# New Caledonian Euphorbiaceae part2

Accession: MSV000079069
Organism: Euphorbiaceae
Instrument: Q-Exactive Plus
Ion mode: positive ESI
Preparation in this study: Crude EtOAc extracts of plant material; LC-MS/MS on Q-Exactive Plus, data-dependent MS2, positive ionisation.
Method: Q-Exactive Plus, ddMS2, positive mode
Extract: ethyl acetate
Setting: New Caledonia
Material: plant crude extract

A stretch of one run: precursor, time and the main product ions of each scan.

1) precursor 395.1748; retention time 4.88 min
m/z	intensità
57.0704	2
81.0702	1
85.0652	1
96.0809	4
98.0967	100
99.0998	4
182.1539	19
197.2007	1
311.1167	54
312.1183	4
329.1971	1
377.3523	2
395.1755	4

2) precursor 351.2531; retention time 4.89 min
m/z	intensità
67.0548	49
79.0546	47
81.0703	67
93.0702	94
95.0859	68
107.0858	83
119.0859	55
121.1013	68
133.1011	71
135.1168	63
145.1012	52
147.1168	76
161.1326	50
259.2054	100

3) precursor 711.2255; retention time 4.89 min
m/z	intensità
65.0500	12
150.1680	2
244.8970	2
693.9474	2
711.2255	100

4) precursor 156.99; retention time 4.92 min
m/z	intensità
72.9378	2
74.9381	32
78.9975	11
92.9484	11
97.0079	20
102.0918	2
106.9922	56
110.0715	2
113.9638	2
115.9642	100
116.9730	2
125.0026	64
126.9556	2
133.9746	17

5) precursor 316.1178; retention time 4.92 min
m/z	intensità
60.0450	8
109.1012	2
121.8855	1
196.9416	1
217.9503	1
254.2471	2
268.0605	6
277.9563	1
286.0708	100
287.0742	7
300.0864	6
301.0938	41
302.0974	2
316.1177	38

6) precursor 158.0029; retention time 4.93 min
m/z	intensità
55.9351	12
74.9380	10
76.9335	5
78.9974	18
97.0079	31
102.0916	5
106.9921	97
115.9642	27
117.9595	13
125.0025	100
128.9507	13
133.9745	4
135.9451	6
146.9611	4

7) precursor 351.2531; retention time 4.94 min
m/z	intensità
67.0549	37
79.0547	42
81.0703	49
93.0702	74
95.0858	43
105.0700	51
107.0857	58
119.0856	70
121.1013	61
133.1011	80
135.1167	64
147.1166	83
161.1323	57
259.2054	100

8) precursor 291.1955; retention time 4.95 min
m/z	intensità
57.0340	26
69.0704	13
71.0860	53
81.0702	28
93.0703	32
95.0858	33
99.0806	44
107.0493	13
107.0856	24
121.1011	15
135.0806	32
145.1014	13
149.0962	23
291.1947	100

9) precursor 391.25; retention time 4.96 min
m/z	intensità
57.0706	12
71.0861	14
149.0233	100
150.0269	3
391.2455	10

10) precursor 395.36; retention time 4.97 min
m/z	intensità
57.0705	4
63.9538	9
81.0702	4
98.0967	100
180.1750	5
182.1537	13
197.2010	95
198.1853	6
198.2043	6
311.1167	52
312.1196	5
377.3521	44
378.3549	6
395.3622	33

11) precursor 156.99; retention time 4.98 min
m/z	intensità
64.0038	3
72.9377	2
74.9381	31
78.9976	11
92.9485	10
97.0080	22
106.9922	64
110.0717	2
113.9639	2
115.9643	100
116.9729	2
125.0026	69
126.9556	2
133.9747	18

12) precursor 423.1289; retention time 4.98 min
m/z	intensità
151.0754	10
179.0702	4
181.0493	5
194.0580	11
195.0650	15
197.0444	100
219.0659	4
305.1018	14
312.0990	14
315.0861	11
329.1002	17
330.1095	77
331.1133	10
348.1200	34

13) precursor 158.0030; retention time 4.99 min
m/z	intensità
55.9351	10
74.9380	11
76.9335	5
78.9975	18
97.0079	32
102.0915	4
106.9922	91
115.9642	30
117.9596	17
125.0026	100
128.9507	12
133.9747	5
135.9453	6
146.9611	4

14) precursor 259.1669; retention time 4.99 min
m/z	intensità
81.0703	12
91.0544	15
95.0858	12
105.0701	23
119.0856	30
131.0855	12
133.1012	25
145.1010	13
147.1167	26
159.1164	16
161.1326	19
207.8761	17
225.8860	12
259.1664	100

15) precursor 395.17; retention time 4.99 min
m/z	intensità
57.0704	2
81.0704	3
96.0810	3
98.0968	100
99.0998	3
180.1746	1
182.1539	15
197.2012	28
198.1858	1
294.0903	2
311.1169	55
312.1199	4
377.3518	13
395.1746	4

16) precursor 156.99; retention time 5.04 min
m/z	intensità
72.9377	2
74.9381	31
78.9975	11
92.9485	10
97.0080	21
106.9922	58
110.0715	2
113.9640	1
115.9643	100
116.9729	2
125.0026	66
126.9555	2
130.0078	2
133.9746	17

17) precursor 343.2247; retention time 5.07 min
m/z	intensità
81.0705	6
89.0599	5
95.0859	5
109.1015	4
148.1409	4
240.2321	100
343.2241	40

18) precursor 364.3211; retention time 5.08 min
m/z	intensità
57.0705	3
86.0606	3
88.0762	8
89.0602	2
91.0546	100
92.0578	1
102.0920	5
118.0864	6
242.2479	14
254.2480	3
256.2631	54
257.2666	3
272.2582	37
364.3205	25

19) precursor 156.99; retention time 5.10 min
m/z	intensità
72.9377	2
74.9381	31
78.9975	9
92.9484	9
97.0079	17
106.9922	50
110.0717	2
113.9638	2
115.9642	100
116.9725	2
125.0026	56
126.9555	2
130.0078	1
133.9746	17

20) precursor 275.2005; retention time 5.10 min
m/z	intensità
67.0548	35
81.0702	42
91.0548	39
93.0703	38
95.0859	39
105.0702	61
107.0855	31
119.0855	65
121.1012	33
131.0854	39
133.1012	74
145.1008	39
147.1170	66
275.2004	100

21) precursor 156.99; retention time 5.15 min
m/z	intensità
72.9377	2
74.9380	30
78.9974	9
92.9484	9
97.0079	16
106.9921	47
110.0714	1
113.9638	1
115.9641	100
116.9726	2
125.0025	51
126.9556	2
133.9745	17
156.9905	1

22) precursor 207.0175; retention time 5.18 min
m/z	intensità
93.0702	1
95.0857	1
115.9643	100
116.9721	4
119.0857	1
121.1015	1
133.1005	2
133.9749	21
142.9748	2
147.1163	2
156.9742	1
174.9850	5
184.0009	2
184.9693	28

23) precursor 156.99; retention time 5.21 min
m/z	intensità
72.9378	1
74.9380	31
78.9975	9
92.9484	8
97.0079	17
106.9922	47
110.0714	2
113.9637	1
115.9642	100
116.9727	2
125.0025	54
126.9552	1
133.9745	17
156.9904	1

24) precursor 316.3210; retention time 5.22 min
m/z	intensità
57.0705	14
60.0451	2
70.0656	10
71.0861	9
81.0702	2
85.1015	7
88.0761	29
106.0865	75
121.1010	1
286.0709	11
298.3088	2
299.1677	1
301.0941	2
316.3206	100

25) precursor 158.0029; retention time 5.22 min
m/z	intensità
55.9351	9
74.9381	15
76.9335	6
78.9975	17
92.9484	5
97.0079	31
102.0917	4
106.9922	89
115.9642	37
117.9596	21
125.0026	100
128.9508	10
133.9746	7
135.9453	5

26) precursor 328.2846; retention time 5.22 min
m/z	intensità
56.0501	2
60.0449	11
67.0546	2
69.0704	2
74.0606	100
81.0703	3
93.0703	3
95.0860	3
97.1017	2
119.0856	2
206.9286	2
226.2166	18
227.2200	2
227.2410	2

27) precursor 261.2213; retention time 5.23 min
m/z	intensità
67.0548	48
79.0547	44
81.0704	69
93.0702	100
95.0858	66
107.0857	89
109.1014	36
121.1013	79
135.1168	77
149.1323	72
161.1326	33
163.1480	49
243.2105	57
261.2210	61

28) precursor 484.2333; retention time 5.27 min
m/z	intensità
89.8969	1
93.0704	2
206.8553	1
269.0676	35
270.0722	2
284.0912	100
285.0952	11
322.9866	2
464.3385	2

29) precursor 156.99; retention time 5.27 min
m/z	intensità
72.9377	1
74.9381	32
78.9975	8
92.9485	9
97.0080	16
102.0919	1
106.9923	44
110.0716	2
113.9638	1
115.9643	100
116.9728	2
125.0026	47
133.9747	18
156.9909	1

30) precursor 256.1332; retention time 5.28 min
m/z	intensità
69.0705	12
130.0652	40
158.0600	40
172.0756	13
181.0885	20
185.0470	10
188.0706	100
196.0757	12
196.1120	17
199.0628	13
200.0705	37
214.0862	42
226.1224	15
256.1332	13

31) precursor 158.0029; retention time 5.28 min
m/z	intensità
55.9351	7
74.9381	13
76.9336	6
78.9976	18
92.9486	4
97.0080	31
102.0918	5
106.9923	90
115.9643	34
117.9598	19
125.0027	100
128.9509	10
133.9747	6
135.9455	5

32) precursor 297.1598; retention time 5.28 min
m/z	intensità
57.0706	7
67.0551	5
69.0705	8
81.0704	8
95.0863	16
130.0656	6
151.0753	10
158.0600	18
188.0706	100
200.0706	23
214.0865	30
226.1220	6
256.1331	28
287.2176	5

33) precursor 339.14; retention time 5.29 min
m/z	intensità
130.0651	3
158.0600	8
188.0706	100
189.0740	23
196.1119	9
200.0705	36
201.0738	8
214.0861	36
215.0896	9
224.1069	6
226.1229	5
228.1383	4
256.1330	68
257.1364	28

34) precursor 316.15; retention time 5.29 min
m/z	intensità
88.0761	7
132.0444	6
151.0752	21
162.0550	4
188.0705	55
196.1124	15
200.0704	19
214.0861	16
224.1069	21
228.1017	46
244.1328	6
256.1331	100
257.1359	8
286.0711	12

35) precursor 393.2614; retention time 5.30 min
m/z	intensità
57.0707	2
67.0549	1
69.0704	1
81.0704	12
95.0860	2
149.0234	11
150.0266	9
174.8998	1
243.0526	23
258.0761	100
278.1195	1
337.1952	2
393.2607	26

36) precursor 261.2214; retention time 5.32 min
m/z	intensità
67.0549	43
79.0548	54
81.0703	60
93.0702	98
95.0859	77
107.0858	100
109.1014	52
121.1012	82
133.1013	44
135.1168	63
149.1324	47
203.1791	48
243.2105	72
261.2209	68

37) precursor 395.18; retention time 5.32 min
m/z	intensità
57.0705	3
81.0702	3
95.0858	1
96.0811	3
98.0968	100
99.1001	4
182.1539	15
243.0525	5
258.0762	17
259.0792	4
294.0904	1
311.1171	54
312.1193	5
317.1967	1

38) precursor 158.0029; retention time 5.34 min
m/z	intensità
55.9351	8
74.9381	15
76.9336	7
78.9976	17
92.9485	6
97.0080	32
102.0918	5
106.9923	92
115.9644	44
117.9598	22
125.0027	100
128.9509	10
133.9748	7
135.9455	5

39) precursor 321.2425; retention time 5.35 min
m/z	intensità
69.0706	31
81.0704	57
93.0704	33
95.0496	51
95.0860	48
107.0861	73
109.1016	100
119.0860	41
121.1014	64
123.1174	36
135.1170	47
147.1171	37
149.1328	25
193.1590	26

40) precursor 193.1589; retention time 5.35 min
m/z	intensità
69.0706	15
71.0497	16
81.0704	15
93.0703	20
95.0859	18
105.0702	30
107.0859	100
109.0652	15
109.1014	15
119.0855	28
133.1013	33
135.1169	28
175.1479	33
193.1588	36

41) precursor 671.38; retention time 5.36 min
m/z	intensità
174.9898	46
183.0315	27
185.0109	37
189.0056	100
197.0471	21
199.0260	36
201.0061	21
203.0214	56
211.0264	24
225.0419	23
237.0419	28
263.0579	23
265.1097	72
333.1359	70

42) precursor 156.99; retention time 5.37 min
m/z	intensità
72.9377	2
74.9381	31
78.9976	8
92.9486	10
97.0080	14
102.0917	1
106.9923	42
110.0717	1
113.9640	1
115.9644	100
116.9731	2
125.0027	47
133.9748	17
142.0779	2

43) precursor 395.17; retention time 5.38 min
m/z	intensità
57.0706	3
85.0651	1
96.0812	3
98.0968	100
99.1002	3
182.1539	17
258.0768	1
294.0894	2
311.1170	51
312.1216	4
395.1727	2

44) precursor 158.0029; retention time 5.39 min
m/z	intensità
55.9351	8
74.9381	16
76.9335	7
78.9975	17
92.9485	5
97.0080	31
102.0916	6
106.9922	90
115.9643	43
117.9597	22
125.0026	100
128.9508	9
133.9746	8
135.9454	5

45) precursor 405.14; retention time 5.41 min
m/z	intensità
113.9639	7
115.9642	100
128.0004	8
131.0001	5
133.9747	18
140.0003	6
143.0007	6
145.0155	17
155.0366	12
155.9948	9
161.0104	5
181.0524	6
213.9307	11
284.0922	11

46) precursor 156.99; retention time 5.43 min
m/z	intensità
74.9380	32
78.9974	7
92.9484	10
97.0078	13
102.0917	1
106.9921	38
110.0715	1
113.9636	1
115.9641	100
116.9725	2
125.0024	41
133.9745	18
148.0185	1
156.9906	1

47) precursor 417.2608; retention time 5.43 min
m/z	intensità
80.0236	5
98.0967	14
182.1528	5
217.1196	100
250.1864	3
367.2224	5
383.2528	12

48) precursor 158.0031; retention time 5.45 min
m/z	intensità
55.9352	8
74.9382	18
76.9336	8
78.9977	17
92.9487	6
97.0082	33
102.0919	5
106.9924	91
115.9645	51
117.9599	24
125.0029	100
128.9511	9
133.9749	8
135.9702	4

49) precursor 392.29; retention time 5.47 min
m/z	intensità
57.0706	13
71.0860	11
91.0002	1
149.0233	100
150.0265	18
167.0332	2
338.6902	1

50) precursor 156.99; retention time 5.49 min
m/z	intensità
63.9464	1
74.9380	30
78.9975	7
92.9484	10
97.0079	13
102.0919	1
106.9922	39
110.0715	2
113.9638	1
115.9642	100
116.9727	2
125.0026	42
133.9746	17
156.9909	2

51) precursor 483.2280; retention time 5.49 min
m/z	intensità
130.0649	5
158.0600	9
176.0707	4
188.0705	100
189.0740	6
202.0862	18
210.0910	8
216.1020	4
242.1173	54
243.1206	4
266.1174	9
282.1484	6
308.1645	7
387.1330	3

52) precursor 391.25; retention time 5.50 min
m/z	intensità
149.0233	56
177.0546	18
181.0494	58
195.0651	47
196.0729	100
197.0805	44
247.0963	67
275.0911	44
299.0912	15
307.1170	20
317.1015	33
331.1176	17
349.1280	16
359.1122	43

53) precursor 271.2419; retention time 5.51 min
m/z	intensità
69.0705	29
81.0704	67
95.0859	51
107.0858	36
109.1014	42
119.0856	29
121.1013	34
123.1169	30
147.1167	47
149.1324	31
161.1323	39
187.1480	31
215.1792	40
271.2417	100

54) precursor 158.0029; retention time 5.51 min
m/z	intensità
55.9351	8
74.9381	19
76.9335	8
78.9976	17
92.9485	6
97.0080	31
102.0917	6
106.9923	94
115.9643	48
117.9597	24
125.0027	100
128.9509	10
133.9747	9
135.9454	4

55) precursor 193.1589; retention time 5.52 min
m/z	intensità
69.0705	44
71.0498	37
93.0703	33
95.0495	31
95.0860	35
107.0858	45
109.0651	85
109.1014	27
119.0857	40
123.1169	43
133.1012	34
135.1168	72
175.1481	81
193.1587	100

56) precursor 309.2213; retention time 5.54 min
m/z	intensità
81.0704	42
93.0701	66
95.0495	44
95.0860	27
105.0701	55
107.0858	41
119.0856	58
121.1013	100
131.0858	30
133.1012	42
145.1011	48
157.1011	45
159.1170	37
309.2213	44

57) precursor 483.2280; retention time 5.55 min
m/z	intensità
158.0598	5
176.0701	5
188.0704	100
189.0737	7
202.0859	34
214.0860	3
216.1016	5
228.1020	4
242.1178	4
254.1169	9
268.1325	4
282.1483	19
308.1643	8
483.2267	4

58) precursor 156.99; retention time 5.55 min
m/z	intensità
72.9376	1
74.9380	31
78.9974	7
92.9484	10
97.0078	11
102.0916	1
106.9921	32
110.0713	1
115.9641	100
116.9728	2
125.0025	36
133.9745	19
142.0772	1
156.9903	1

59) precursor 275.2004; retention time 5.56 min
m/z	intensità
67.0548	51
79.0547	46
81.0703	54
91.0545	56
93.0703	45
95.0858	36
105.0701	85
107.0857	69
119.0856	91
133.1011	92
145.1010	39
147.1167	72
149.0959	93
275.2001	100

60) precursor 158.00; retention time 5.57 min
m/z	intensità
55.9351	7
74.9380	18
76.9334	8
78.9975	17
92.9484	6
97.0079	31
102.0916	6
106.9921	90
115.9642	51
117.9596	28
125.0025	100
128.9507	8
133.9746	10
135.9700	5

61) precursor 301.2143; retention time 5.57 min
m/z	intensità
57.0705	3
58.0658	5
95.0859	2
104.0707	9
109.1013	2
159.0807	2
173.0957	3
187.1115	100
188.1150	6
199.1115	9
201.1273	5
213.1275	5
241.1587	2
301.2137	12

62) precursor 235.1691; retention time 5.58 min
m/z	intensità
57.0705	34
81.0703	1
95.0859	1
123.0440	2
179.1065	46
180.1096	3
219.1377	1
235.1690	100

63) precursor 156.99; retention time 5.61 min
m/z	intensità
74.9380	29
78.9974	5
92.9484	9
97.0079	10
102.0915	1
106.9921	27
110.0713	1
113.9639	1
115.9642	100
116.9729	2
125.0025	29
133.9745	17
156.9907	1

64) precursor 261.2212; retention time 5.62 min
m/z	intensità
81.0703	52
93.0702	67
95.0859	69
107.0859	83
109.1014	100
119.0856	48
121.1013	85
133.1012	62
135.1165	60
147.1166	86
187.1481	51
192.9620	45
203.1791	79
243.2107	83

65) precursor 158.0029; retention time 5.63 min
m/z	intensità
55.9351	7
74.9381	21
76.9335	9
78.9975	18
92.9484	7
97.0079	32
102.0916	6
106.9922	92
115.9642	55
117.9597	31
125.0026	100
128.9508	9
133.9745	9
135.9701	5

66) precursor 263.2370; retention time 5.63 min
m/z	intensità
67.0549	59
69.0705	18
81.0704	99
83.0861	24
93.0703	19
95.0859	100
107.0858	19
109.1015	62
121.1014	22
123.1169	25
133.1012	25
135.1169	17
245.2264	23
263.2367	25

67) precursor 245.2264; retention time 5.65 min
m/z	intensità
67.0548	35
81.0704	65
93.0702	52
95.0858	64
107.0857	39
119.0855	40
121.1012	69
133.1012	78
147.1166	56
149.1322	38
161.1323	99
163.1481	35
175.1481	47
245.2262	100

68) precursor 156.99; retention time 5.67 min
m/z	intensità
74.9381	31
78.9975	6
92.9485	10
97.0079	10
102.0913	1
106.9922	27
110.0715	1
115.9643	100
116.9717	2
125.0026	31
133.9746	18
156.9901	2

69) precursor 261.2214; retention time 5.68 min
m/z	intensità
81.0705	69
93.0703	98
95.0859	62
107.0858	74
119.0857	41
121.1014	76
135.1169	75
145.1013	49
147.1169	58
149.1325	46
161.1324	60
203.1792	42
243.2109	100
261.2210	55

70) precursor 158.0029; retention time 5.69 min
m/z	intensità
55.9351	6
74.9381	22
76.9336	11
78.9976	18
92.9485	7
97.0081	32
102.0918	7
106.9923	93
115.9644	61
117.9598	31
125.0027	100
128.9510	8
133.9748	10
135.9700	7

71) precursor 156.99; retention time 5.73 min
m/z	intensità
74.9381	33
78.9976	5
92.9485	11
97.0080	9
102.0917	1
106.9923	28
110.0714	1
115.9643	100
116.9729	2
125.0026	31
133.9747	19
156.9907	2

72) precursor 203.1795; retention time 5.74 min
m/z	intensità
69.0705	16
81.0704	25
84.9602	38
95.0859	52
105.0702	48
107.0858	27
109.1015	42
119.0857	46
121.1014	25
123.1170	15
133.1013	39
147.1168	100
161.1323	30
203.1795	95

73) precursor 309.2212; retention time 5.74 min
m/z	intensità
67.0548	34
81.0704	59
93.0702	53
95.0493	43
95.0858	50
105.0702	51
107.0859	50
119.0856	60
121.1012	100
131.0859	35
133.1012	48
145.1015	61
159.1169	45
309.2222	59

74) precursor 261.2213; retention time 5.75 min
m/z	intensità
67.0548	43
79.0546	36
81.0704	67
93.0703	100
95.0859	65
107.0858	75
109.1014	32
121.1014	77
135.1167	50
147.1167	37
149.1324	51
163.1481	45
243.2104	56
261.2212	55

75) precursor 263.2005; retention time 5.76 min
m/z	intensità
67.0547	7
81.0703	18
93.0704	14
95.0859	90
107.0858	25
109.0648	7
109.1015	10
121.1013	29
123.0805	100
125.0961	8
133.1013	9
137.0961	25
187.1480	13
220.9062	8

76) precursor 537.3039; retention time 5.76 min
m/z	intensità
188.1242	3
197.7752	4
345.9741	3
484.4993	3
537.3026	100

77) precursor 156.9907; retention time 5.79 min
m/z	intensità
74.9380	31
78.9975	5
92.9484	9
97.0079	8
102.0915	1
106.9922	23
110.0714	1
115.9642	100
116.9727	2
125.0025	26
133.9746	17
156.9906	1

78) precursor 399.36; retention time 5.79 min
m/z	intensità
57.0705	4
71.0862	4
81.0703	3
83.0859	1
85.1015	4
95.0859	2
101.0600	3
111.0442	2
296.2943	100
297.2979	10
316.0573	29
317.0615	3
331.0807	42
332.0827	4

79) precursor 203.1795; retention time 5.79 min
m/z	intensità
69.0705	15
81.0704	29
84.9601	13
95.0859	47
105.0701	72
107.0858	24
109.1014	50
119.0857	41
121.1013	21
133.1012	50
147.1167	100
161.1324	36
175.1480	18
203.1793	92

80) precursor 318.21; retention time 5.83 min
m/z	intensità
56.9652	11
60.0448	22
61.0110	14
87.0223	12
89.0602	13
90.9799	11
93.0699	14
97.0654	13
121.1015	16
156.0735	10
199.1331	11
318.2102	100

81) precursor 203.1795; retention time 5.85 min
m/z	intensità
81.0704	27
84.9602	35
95.0859	52
105.0702	41
107.0859	30
109.1015	38
119.0857	38
121.1013	23
123.1170	16
133.1013	35
147.1168	78
161.0962	29
161.1326	24
203.1795	100

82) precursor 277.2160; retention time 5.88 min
m/z	intensità
55.0550	12
57.0705	16
67.0548	18
69.0705	13
79.0548	32
81.0704	29
93.0703	68
95.0860	22
105.0701	12
107.0859	39
121.1013	28
135.1169	31
149.1325	16
235.1692	100

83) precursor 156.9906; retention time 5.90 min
m/z	intensità
74.9380	30
78.9975	4
92.9484	10
97.0079	7
106.9922	19
110.0715	1
115.9642	100
116.9716	2
125.0025	22
133.9745	17
156.9903	1

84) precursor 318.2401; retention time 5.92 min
m/z	intensità
57.0704	6
60.0448	6
93.0701	6
116.9853	5
157.0789	5
208.7566	4
216.1524	7
294.9540	6
318.2400	100

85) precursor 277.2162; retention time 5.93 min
m/z	intensità
67.0548	77
69.0704	69
79.0547	64
81.0339	69
81.0703	81
93.0702	100
95.0494	67
95.0858	47
105.0701	34
107.0857	65
121.1012	37
133.1011	36
151.1116	40
277.2156	44

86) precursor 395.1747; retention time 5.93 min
m/z	intensità
57.0705	3
85.0651	2
95.0859	1
96.0809	3
98.0967	100
99.1000	2
182.1537	15
187.0359	1
294.0900	2
311.1166	49
312.1195	4
322.3102	2
335.2054	3
395.1735	2

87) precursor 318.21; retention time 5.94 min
m/z	intensità
81.0704	20
106.0863	18
118.1252	19
209.8103	18
219.8755	18
276.2614	22
297.7120	19
318.2102	100

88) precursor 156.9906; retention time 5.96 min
m/z	intensità
74.9381	33
78.9976	4
92.9485	10
97.0079	7
106.9922	20
110.0715	1
115.9642	100
116.9613	1
116.9726	2
125.0026	21
133.9746	18
156.9903	1

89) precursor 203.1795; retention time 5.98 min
m/z	intensità
69.0703	16
81.0704	24
84.9601	46
95.0859	49
105.0702	46
107.0857	22
109.1014	40
119.0857	47
121.1014	20
123.1168	13
133.1012	52
147.1167	97
161.1324	31
203.1792	100

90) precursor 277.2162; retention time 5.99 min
m/z	intensità
55.0549	29
67.0548	59
69.0704	52
79.0546	55
81.0340	29
81.0703	90
93.0702	100
95.0495	28
95.0858	62
105.0701	32
107.0857	55
121.1012	40
133.1010	30
135.1166	32

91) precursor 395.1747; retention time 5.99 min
m/z	intensità
57.0705	1
81.0701	1
85.0652	1
96.0813	3
98.0967	100
99.1002	3
105.0701	1
182.1537	15
294.0897	1
311.1166	50
312.1193	3
322.3103	3
395.1747	3
